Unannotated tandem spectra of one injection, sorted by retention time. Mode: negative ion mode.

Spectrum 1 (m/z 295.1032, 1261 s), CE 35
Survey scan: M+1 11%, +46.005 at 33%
86.9967	2
89.0354	4
100.9247	7
112.9778	6
115.0205	20
118.9740	6
133.0553	100
187.0230	3
248.7297	2
251.0676	4

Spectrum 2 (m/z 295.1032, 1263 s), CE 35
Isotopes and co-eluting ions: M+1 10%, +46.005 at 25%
89.0257	4
100.9098	9
113.0161	4
114.9232	15
118.9341	7
130.9815	3
132.9828	100
143.0181	3
175.0241	5
251.0329	3

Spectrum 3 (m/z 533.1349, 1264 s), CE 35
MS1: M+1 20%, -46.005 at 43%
191.1012	40
329.0940	27
357.2086	40
377.0652	33
416.9706	100
434.9999	86
442.4246	28
487.9046	57
488.9987	25
515.0656	39

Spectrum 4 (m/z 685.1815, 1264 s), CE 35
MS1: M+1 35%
303.1927	6
321.2270	5
345.0334	4
363.0844	10
493.1423	4
521.2128	22
539.1318	15
581.0869	17
625.3035	18
667.1944	100

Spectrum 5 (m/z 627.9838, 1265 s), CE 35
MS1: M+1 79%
241.1100	12
245.1143	13
295.3690	33
357.2200	12
379.0558	12
403.2158	15
437.0110	100
471.0756	13
583.3295	22
606.1821	18

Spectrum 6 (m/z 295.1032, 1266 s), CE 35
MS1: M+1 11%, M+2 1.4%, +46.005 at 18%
88.9772	5
100.9396	8
113.0626	7
114.9806	13
118.8963	7
133.0450	100
142.9863	2
161.0446	2
175.0876	4
187.0367	3

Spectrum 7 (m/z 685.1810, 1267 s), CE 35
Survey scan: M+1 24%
303.1321	7
320.9936	6
345.1403	9
363.1132	3
437.2288	2
521.1432	23
539.1011	10
581.1472	22
625.1547	21
667.1545	100

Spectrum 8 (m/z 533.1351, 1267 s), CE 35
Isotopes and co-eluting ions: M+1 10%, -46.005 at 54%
191.0232	96
298.9816	34
327.7167	15
429.1669	25
435.1705	100
468.1352	11
471.4195	72

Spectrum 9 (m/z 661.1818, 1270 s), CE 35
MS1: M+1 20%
453.2273	17
471.1720	83
513.2894	26
567.1075	13
585.1899	42
601.1616	20
611.1133	6
619.4866	7
629.2835	100
643.3188	26

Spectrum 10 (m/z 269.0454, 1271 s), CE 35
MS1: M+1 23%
148.9827	29
150.9586	20
183.0525	18
197.0682	17
201.1139	38
223.0780	81
225.0950	100
226.0378	17
227.0790	29
250.9527	14

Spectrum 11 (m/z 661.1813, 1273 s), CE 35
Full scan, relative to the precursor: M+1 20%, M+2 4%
453.2866	13
471.2381	71
495.2574	6
513.3642	22
567.2465	15
585.2191	44
601.3869	12
619.2385	20
629.2524	100
643.2182	22

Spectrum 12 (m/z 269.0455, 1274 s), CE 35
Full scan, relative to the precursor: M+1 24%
149.1195	24
151.0379	8
180.9334	9
183.1412	18
197.1082	14
201.0976	20
222.9926	61
225.0727	100
227.1350	12
251.0714	10

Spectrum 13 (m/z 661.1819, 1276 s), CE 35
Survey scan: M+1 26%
453.0912	6
471.3049	75
513.1609	22
567.1759	15
585.2164	43
601.1010	8
611.2564	5
619.1874	13
629.2203	100
643.2021	28

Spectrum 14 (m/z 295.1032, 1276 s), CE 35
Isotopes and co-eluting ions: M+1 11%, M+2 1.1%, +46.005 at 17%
88.9703	5
112.8601	5
114.9846	21
115.9700	15
118.8528	10
133.0671	100
134.0589	58
143.9557	5
188.0215	10
252.2537	15

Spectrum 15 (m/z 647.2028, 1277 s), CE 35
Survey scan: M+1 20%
265.2903	10
397.1104	23
415.1704	22
455.0006	18
555.1758	11
573.1431	9
587.1985	81
604.0464	11
605.2838	100
615.1086	38

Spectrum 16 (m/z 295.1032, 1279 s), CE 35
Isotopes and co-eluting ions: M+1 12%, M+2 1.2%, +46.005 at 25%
101.1034	9
102.0256	12
114.9348	26
118.9875	15
133.0121	100
134.1133	96
176.0879	9
178.9661	12
252.0016	28
269.1329	9

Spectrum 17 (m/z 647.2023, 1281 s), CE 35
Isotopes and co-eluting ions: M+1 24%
265.1464	18
397.2013	21
415.2802	27
457.0867	10
555.2234	12
561.4667	10
573.2443	10
587.2601	100
605.1467	58
615.1583	51

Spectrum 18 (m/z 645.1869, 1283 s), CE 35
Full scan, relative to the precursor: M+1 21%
381.1459	4
404.9841	4
453.2314	18
481.4122	5
513.2111	50
535.1110	5
567.1968	45
585.2210	100
603.4953	7
613.1078	9

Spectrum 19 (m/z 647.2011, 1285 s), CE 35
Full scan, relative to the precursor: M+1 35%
265.0449	14
283.0989	7
397.0322	27
415.2180	26
529.2293	11
555.2495	9
569.1834	12
587.3211	79
605.2877	100
615.2504	48

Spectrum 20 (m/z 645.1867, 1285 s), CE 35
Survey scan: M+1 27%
381.2283	3
403.2476	5
435.0712	4
453.2115	19
513.1342	20
525.1013	3
567.2014	17
580.7980	3
585.2828	100
603.2539	5

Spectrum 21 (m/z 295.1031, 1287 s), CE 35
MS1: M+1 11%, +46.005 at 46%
87.0204	5
89.0311	10
100.9402	17
113.0135	18
114.9523	32
118.9988	17
132.9778	100
143.0039	6
161.0067	5
251.1414	8

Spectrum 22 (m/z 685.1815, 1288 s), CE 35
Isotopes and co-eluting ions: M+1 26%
303.1101	5
321.0102	10
344.9901	5
459.1601	3
521.1939	19
537.2169	2
539.1653	7
581.2267	24
625.2797	22
667.2090	100

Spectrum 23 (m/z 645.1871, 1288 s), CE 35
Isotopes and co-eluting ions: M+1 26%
435.0615	4
453.2094	4
471.2397	4
512.6922	8
513.3071	26
558.7637	4
567.1757	27
585.2079	100
603.2174	6
613.2022	4

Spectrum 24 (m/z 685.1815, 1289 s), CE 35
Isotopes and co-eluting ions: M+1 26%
217.0786	3
322.0411	5
364.1860	4
522.2045	24
540.1829	9
581.0730	8
582.2641	12
586.4454	5
626.3315	16
668.1680	100

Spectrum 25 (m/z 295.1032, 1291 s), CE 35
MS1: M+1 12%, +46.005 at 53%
89.0138	17
100.9904	24
113.0747	20
114.9137	33
118.9252	40
130.9594	9
133.0496	100
142.9612	9
251.0249	13
276.9756	10

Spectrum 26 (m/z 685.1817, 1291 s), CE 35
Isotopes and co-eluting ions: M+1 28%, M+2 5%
303.2008	10
320.9243	6
345.0835	5
362.8607	3
437.1007	3
521.1324	17
539.1469	7
581.1909	21
625.1417	17
667.1784	100

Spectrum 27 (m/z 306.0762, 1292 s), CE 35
128.0529	10
143.0231	5
160.0684	8
177.0988	7
178.9840	8
254.0945	76
260.0875	4
262.1069	4
272.1135	100
288.1072	66

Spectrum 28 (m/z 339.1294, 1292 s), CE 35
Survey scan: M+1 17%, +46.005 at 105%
159.0481	3
161.0787	3
201.0188	2
207.1199	100
233.0776	3
279.1686	9
293.1628	18
294.9927	2
297.2584	4
321.2069	3

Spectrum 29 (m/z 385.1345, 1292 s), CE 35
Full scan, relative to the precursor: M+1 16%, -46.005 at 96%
190.9038	4
249.2275	3
295.1315	4
313.0891	3
323.1806	4
325.1051	3
339.2461	100
340.9676	3
349.2549	5
367.0208	3

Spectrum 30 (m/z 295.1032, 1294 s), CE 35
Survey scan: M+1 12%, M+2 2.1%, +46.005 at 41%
88.9681	22
100.9349	38
113.0116	31
115.0281	49
118.9967	48
130.9556	11
132.9801	100
142.9483	15
251.2040	21
276.9832	9

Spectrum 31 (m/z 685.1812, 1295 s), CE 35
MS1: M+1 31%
303.1252	5
321.1744	4
344.9075	6
363.1875	2
479.3723	4
521.1772	29
539.1229	12
581.2538	23
625.1116	23
667.2006	100

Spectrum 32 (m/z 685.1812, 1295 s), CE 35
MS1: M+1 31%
303.1576	10
321.1407	8
521.2784	16
522.3323	9
540.1129	7
581.1817	6
582.2219	13
626.2629	21
667.3338	30
668.1125	100

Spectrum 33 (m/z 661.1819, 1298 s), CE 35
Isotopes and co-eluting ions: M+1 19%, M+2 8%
435.1106	4
453.2599	8
471.2382	59
513.2750	23
567.3486	4
585.3187	50
601.2335	13
619.1496	12
629.1747	100
643.3154	17

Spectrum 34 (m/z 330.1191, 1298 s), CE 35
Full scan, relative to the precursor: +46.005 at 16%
150.0590	1
283.9638	1
300.2242	1
312.1285	100

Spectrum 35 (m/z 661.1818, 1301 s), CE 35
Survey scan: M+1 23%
411.0512	8
453.1215	12
471.2526	90
513.3069	25
567.2197	13
585.1669	50
601.1865	20
619.2433	15
629.2507	100
643.0953	40

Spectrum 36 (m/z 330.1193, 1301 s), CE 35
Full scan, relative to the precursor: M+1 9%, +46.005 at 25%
150.1193	1
300.1499	2
312.2009	100

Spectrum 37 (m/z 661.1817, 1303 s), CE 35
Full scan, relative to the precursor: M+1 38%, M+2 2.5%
411.1356	9
453.2457	10
471.1619	81
513.3252	22
567.2361	10
585.3339	53
601.3448	9
611.2443	11
629.2256	100
643.1453	28

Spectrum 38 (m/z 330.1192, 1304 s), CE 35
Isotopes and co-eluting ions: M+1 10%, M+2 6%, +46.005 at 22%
150.0488	2
221.8952	1
300.1030	2
312.1322	100

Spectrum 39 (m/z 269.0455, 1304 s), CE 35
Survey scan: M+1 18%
148.9658	26
150.8925	15
167.1619	10
181.0994	11
197.1707	10
201.0208	23
223.1139	81
225.0630	100
227.1413	19
251.2719	10

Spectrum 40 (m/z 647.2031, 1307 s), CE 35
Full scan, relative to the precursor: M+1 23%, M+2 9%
265.2361	23
379.0988	10
397.0384	30
415.3171	23
515.2531	9
555.3326	9
573.2474	10
587.2480	100
605.1891	78
615.2149	35

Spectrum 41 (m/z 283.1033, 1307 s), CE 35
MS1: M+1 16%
208.8421	1
237.0493	100
239.2393	8
249.0896	4
254.9687	1
256.1275	1
265.0696	8
268.1411	39
268.9702	4
283.0991	2

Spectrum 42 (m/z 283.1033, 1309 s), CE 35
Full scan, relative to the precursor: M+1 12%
102.9808	2
237.0923	100
239.0868	5
256.2015	1
265.1252	10
268.2049	18

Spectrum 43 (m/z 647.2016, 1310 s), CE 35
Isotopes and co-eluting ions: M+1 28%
265.1625	28
379.1400	11
397.2277	20
415.1039	11
555.2491	13
568.8524	11
573.1081	11
587.0849	74
605.3351	100
615.1412	46

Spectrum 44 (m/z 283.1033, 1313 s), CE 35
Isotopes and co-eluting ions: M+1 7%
237.0692	100
238.9628	1
265.1162	2
268.0378	13

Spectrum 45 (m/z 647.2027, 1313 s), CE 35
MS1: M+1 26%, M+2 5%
265.1024	19
283.2196	18
396.9565	12
415.1212	22
515.1544	8
529.3172	8
555.2693	8
587.1915	63
605.3130	100
615.1323	26

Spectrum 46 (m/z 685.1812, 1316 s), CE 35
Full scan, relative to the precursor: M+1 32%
303.0224	6
321.0187	5
344.8656	4
363.0851	4
479.1462	3
521.1146	20
538.9232	7
581.2647	10
625.2017	9
667.1517	100

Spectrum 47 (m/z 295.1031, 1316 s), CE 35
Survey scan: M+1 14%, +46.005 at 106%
88.9709	18
101.0643	27
112.9540	15
115.0095	39
118.9195	43
133.0018	100
142.9768	11
160.9146	12
249.0599	12
251.0996	34

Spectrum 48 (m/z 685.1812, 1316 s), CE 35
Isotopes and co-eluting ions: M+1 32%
303.3041	8
320.9695	15
345.1017	6
521.1581	8
522.2335	34
581.2066	8
582.2335	7
626.2140	25
667.2731	11
668.1732	100

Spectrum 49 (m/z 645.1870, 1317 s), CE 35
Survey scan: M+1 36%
262.8896	4
419.2230	2
426.3477	2
453.1284	6
513.2247	31
553.1239	3
567.2142	24
585.2512	100
599.0068	2
603.3749	3

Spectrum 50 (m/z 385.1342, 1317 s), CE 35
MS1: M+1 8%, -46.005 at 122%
203.0730	1
220.0959	1
223.0257	1
247.1295	1
273.1727	1
322.9534	2
339.1966	100
343.1655	3
367.4154	4

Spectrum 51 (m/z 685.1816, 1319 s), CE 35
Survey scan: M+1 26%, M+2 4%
302.9946	7
320.9781	6
344.9329	6
363.0561	3
460.8572	2
521.0967	23
538.7463	4
581.2150	19
625.0972	17
667.2347	100

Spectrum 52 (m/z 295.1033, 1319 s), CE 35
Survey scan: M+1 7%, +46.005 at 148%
88.9058	10
101.0237	33
112.8896	38
114.9724	48
118.8745	50
133.0445	100
143.0476	10
186.9297	9
234.9050	10
251.1870	77

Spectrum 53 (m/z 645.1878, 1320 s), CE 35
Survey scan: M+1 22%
321.2609	4
363.0657	3
381.0318	2
453.1505	9
471.2827	2
513.2057	40
554.5716	2
567.2004	21
585.2655	100
613.2703	5

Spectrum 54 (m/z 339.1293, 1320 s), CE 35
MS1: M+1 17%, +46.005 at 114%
100.8519	3
159.0006	3
160.9580	9
207.0303	100
223.0759	3
233.2484	3
279.2833	9
293.0574	14
297.0145	4
320.9927	3

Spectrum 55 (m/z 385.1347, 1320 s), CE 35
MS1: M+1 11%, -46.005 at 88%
222.8062	1
256.0659	1
269.8135	1
295.2334	2
323.1888	1
339.2227	100
341.1790	1
355.2104	3
366.8090	3

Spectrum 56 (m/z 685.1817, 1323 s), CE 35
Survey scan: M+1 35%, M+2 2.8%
303.0828	6
321.3247	4
345.0768	5
363.0592	6
437.2225	4
521.1393	17
539.0706	6
581.2133	14
625.2413	20
667.1527	100

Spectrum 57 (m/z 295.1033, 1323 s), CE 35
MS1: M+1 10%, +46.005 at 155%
88.9026	21
101.0263	29
113.0655	16
115.0819	28
118.9935	15
130.9042	18
132.9710	100
248.9094	27
251.0950	57
277.0159	20

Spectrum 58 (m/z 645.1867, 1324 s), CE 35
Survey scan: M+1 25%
453.1005	12
471.3017	3
507.2544	3
513.2066	45
567.1255	41
571.3500	3
576.9861	3
581.2674	3
585.2513	100
603.3101	9

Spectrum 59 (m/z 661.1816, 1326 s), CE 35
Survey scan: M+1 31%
411.1141	5
471.2155	66
513.1857	18
567.3135	11
585.3061	44
601.2994	10
611.2820	7
619.2838	12
629.2335	100
643.0830	23

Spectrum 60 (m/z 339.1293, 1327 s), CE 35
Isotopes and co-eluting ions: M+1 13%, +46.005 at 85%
159.1080	3
161.1221	11
203.0724	4
207.1748	100
233.2564	4
279.1844	14
293.1826	19
297.2761	5
321.0914	6
322.0780	3

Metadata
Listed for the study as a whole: Petroselinum crispum, blank sample
Mass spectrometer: LTQ-FT (Thermo Fisher Scientific)
Sample: cultivar: Paramount; treatment: greenhouse grown; tissue: shoot; organism: Petroselinum crispum
Data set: LC-MS analysis of parsley
